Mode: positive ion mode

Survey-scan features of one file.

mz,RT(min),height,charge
171.158,15.63,1.4e1,-
928.267,15.63,1.1e1,-
100.964,15.63,9.1e0,-
396.345,15.64,1.4e1,-
170.097,15.64,1.3e1,-
153.131,15.64,7.1e0,-
658.540,15.66,2.2e1,-
482.838,15.66,1.7e1,-
716.218,15.66,1.4e1,-
628.506,15.66,8.1e0,-
658.527,15.68,2.5e1,-
105.959,15.68,8.1e0,-
241.891,15.68,7.1e0,-
120.063,15.68,4.1e0,-
112.021,15.69,2.4e1,-
199.190,15.69,7.1e0,-
554.478,15.69,6.1e0,-
102.512,15.69,5.1e0,-
109.517,15.69,4.1e0,-
102.091,15.71,2.5e1,-
113.965,15.71,1.0e1,-
758.257,15.71,9.1e0,-
570.471,15.73,2.9e1,-
228.207,15.73,1.5e1,-
124.090,15.73,8.1e0,-
401.296,15.73,7.1e0,-
715.231,15.75,1.6e1,-
616.487,15.75,8.1e0,-
135.977,15.75,7.3e0,-
226.189,15.75,4.1e0,-
526.450,15.76,2.8e1,-
702.554,15.76,1.9e1,-
793.237,15.76,5.1e0,-
759.262,15.76,4.1e0,-
122.085,15.76,3.0e0,-
147.938,15.78,2.9e1,-
395.233,15.78,2.8e1,-
410.932,15.80,2.7e1,-
245.892,15.80,2.0e1,-
236.167,15.80,4.5e0,-
482.416,15.81,2.2e1,-
149.027,15.81,1.6e1,-
610.213,15.81,1.5e1,-
611.206,15.81,1.5e1,-
406.347,15.81,1.4e1,-
142.101,15.81,1.3e1,-
111.522,15.81,1.0e1,-
394.373,15.81,9.2e0,-
523.873,15.81,9.1e0,-
352.329,15.83,1.1e1,-
392.296,15.83,1.0e1,-
391.301,15.85,2.9e1,-
100.016,15.85,1.9e1,-
396.354,15.85,1.5e1,-
438.394,15.85,1.4e1,-
146.987,15.85,6.1e0,-
270.286,15.86,6.1e0,-
627.230,15.86,5.1e0,-
502.395,15.86,3.0e0,-
396.338,15.88,1.0e1,-
371.333,15.88,6.1e0,-
182.966,15.90,2.5e1,-
149.938,15.92,2.2e1,-
117.967,15.92,1.9e1,-
184.993,15.92,1.4e1,-
261.142,15.92,3.0e0,-
172.993,15.93,1.2e1,-
484.412,15.95,2.7e1,-
615.513,15.95,1.0e1,-
108.912,15.95,9.1e0,-
349.300,15.97,6.1e0,-
928.288,15.97,5.1e0,-
598.503,15.97,5.1e0,-
271.284,15.98,2.9e1,-
112.021,15.98,1.2e1,-
101.012,15.98,1.0e1,-
101.511,15.98,9.1e0,-
153.140,15.98,6.1e0,-
466.401,15.98,4.1e0,-
102.092,16.00,3.1e1,-
528.431,16.00,1.6e1,-
284.920,16.00,8.8e0,-
612.214,16.00,8.1e0,-
111.522,16.00,6.1e0,-
610.210,16.02,2.0e1,-
139.992,16.02,1.1e1,-
142.993,16.02,7.1e0,-
687.208,16.02,5.6e0,-
143.966,16.03,2.8e1,-
526.444,16.03,2.4e1,-
538.188,16.03,1.3e1,-
179.073,16.03,5.1e0,-
112.093,16.03,4.1e0,-
407.341,16.05,7.1e0,-
401.304,16.07,1.2e1,-
443.353,16.07,9.1e0,-
528.411,16.07,8.2e0,-
537.181,16.09,2.2e1,-
244.894,16.09,8.1e0,-
113.968,16.09,3.0e0,-
149.942,16.10,2.3e1,-
101.971,16.10,1.5e1,-
101.507,16.10,1.0e1,-
135.977,16.10,3.0e0,-
282.290,16.12,1.7e1,-
106.912,16.12,9.5e0,-
117.962,16.12,8.1e0,-
100.081,16.12,7.1e0,-
295.241,16.12,6.1e0,-
399.324,16.12,6.1e0,-
483.846,16.12,5.1e0,-
270.282,16.14,7.1e0,-
124.094,16.14,7.1e0,-
113.017,16.14,4.1e0,-
572.440,16.14,3.0e0,-
389.274,16.14,3.0e0,-
136.026,16.15,1.1e1,-
156.992,16.15,3.0e0,-
434.255,16.15,2.0e0,-
142.104,16.17,1.4e1,-
171.152,16.17,1.1e1,-
108.909,16.17,1.0e1,-
531.410,16.17,6.1e0,-
182.966,16.19,1.2e1,-
170.101,16.20,1.7e1,-
339.352,16.20,1.3e1,-
236.171,16.20,1.1e1,-
335.286,16.20,1.0e1,-
614.496,16.20,9.7e0,-
384.359,16.22,2.1e1,-
510.421,16.22,6.1e0,-
282.225,16.22,5.1e0,-
179.069,16.22,4.2e0,-
149.938,16.24,2.4e1,-
412.365,16.24,3.0e0,-
147.937,16.26,2.4e1,-
630.222,16.26,1.8e1,-
142.101,16.26,1.4e1,-
187.139,16.26,1.2e1,-
229.221,16.26,3.3e0,-
243.895,16.27,2.6e1,-
112.092,16.27,1.1e1,-
377.342,16.27,5.1e0,-
102.130,16.29,1.9e1,-
438.392,16.32,1.0e1,-
425.364,16.32,6.1e0,-
243.890,16.34,2.2e1,-
102.077,16.34,1.8e1,-
103.960,16.34,1.6e1,-
100.971,16.34,2.0e0,-
187.134,16.36,5.1e0,-
170.098,16.37,1.7e1,-
207.164,16.37,3.4e0,-
111.523,16.37,3.0e0,-
536.180,16.39,2.0e1,-
171.154,16.39,1.7e1,-
408.380,16.39,3.0e0,-
452.398,16.41,5.1e0,-
105.961,16.44,7.1e0,-
151.094,16.44,5.1e0,-
101.969,16.46,8.1e0,-
116.109,16.46,3.0e0,-
149.940,16.48,2.5e1,-
142.098,16.49,1.1e1,-
115.971,16.49,1.0e1,-
106.912,16.49,9.1e0,-
184.990,16.49,9.1e0,-
101.510,16.49,5.1e0,-
102.133,16.51,1.7e1,-
138.983,16.51,7.1e0,-
357.273,16.51,7.1e0,-
103.090,16.51,5.6e0,-
538.156,16.51,5.1e0,-
147.940,16.53,2.7e1,-
217.114,16.53,4.1e0,-
112.020,16.54,4.1e0,-
170.100,16.58,1.6e1,-
105.958,16.60,6.1e0,-
117.963,16.60,5.1e0,-
242.293,16.60,3.0e0,-
145.958,16.65,6.1e0,-
149.026,16.66,1.7e1,-
108.913,16.66,9.0e0,-
536.181,16.68,6.1e0,-
114.094,16.68,3.0e0,-
147.936,16.71,2.1e1,-
124.095,16.71,4.1e0,-
195.127,16.75,5.1e0,-
199.190,16.77,4.1e0,-
170.102,16.80,8.4e0,-
199.197,16.80,2.0e0,-
102.093,16.82,2.7e1,-
482.426,16.83,3.0e0,-
199.185,16.85,4.1e0,-
295.238,16.85,3.0e0,-
106.909,16.88,8.1e0,-
112.093,16.88,4.1e0,-
144.990,16.94,1.6e1,-
519.159,16.95,4.1e0,-
108.079,17.02,3.0e0,-
